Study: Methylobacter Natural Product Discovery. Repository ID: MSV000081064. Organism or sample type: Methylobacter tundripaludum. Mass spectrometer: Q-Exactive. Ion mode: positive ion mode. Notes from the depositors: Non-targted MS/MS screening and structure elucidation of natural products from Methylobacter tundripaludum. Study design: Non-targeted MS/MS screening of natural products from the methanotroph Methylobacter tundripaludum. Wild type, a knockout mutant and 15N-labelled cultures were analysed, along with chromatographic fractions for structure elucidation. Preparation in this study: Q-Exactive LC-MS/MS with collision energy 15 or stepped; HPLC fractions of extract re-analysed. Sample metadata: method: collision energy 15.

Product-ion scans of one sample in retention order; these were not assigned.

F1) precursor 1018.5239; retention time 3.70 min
high (over 20%): 461.276 558.256 754.378 853.446 | mid (5 to 20%): 257.124 296.123 296.196 302.138 430.197 447.224 589.336 655.308 699.384 717.394 726.384 825.450 836.419 | low (up to 5%): 168.066 265.154 284.128 424.183 424.255 540.245 571.323 737.350 1000.512

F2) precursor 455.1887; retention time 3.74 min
high (over 20%): 455.189 | low (up to 5%): 123.117

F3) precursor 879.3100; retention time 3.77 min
high (over 20%): 459.133 477.143 879.312 | mid (5 to 20%): 627.248 693.186 711.196 | low (up to 5%): 500.159 645.259

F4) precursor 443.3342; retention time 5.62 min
high (over 20%): 443.335 | low (up to 5%): 275.052 279.120 402.269

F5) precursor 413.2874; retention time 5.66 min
high (over 20%): 413.288 | low (up to 5%): 345.202 372.166 372.258

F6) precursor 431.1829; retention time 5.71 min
high (over 20%): 431.183 | mid (5 to 20%): 390.306 | low (up to 5%): 385.308 390.234 390.270 413.342

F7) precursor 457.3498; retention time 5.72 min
high (over 20%): 457.350 | low (up to 5%): 315.156 411.251 416.322

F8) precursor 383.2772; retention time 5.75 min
high (over 20%): 383.277 | mid (5 to 20%): 271.154 | low (up to 5%): 99.092 165.091 301.211 342.212 360.029
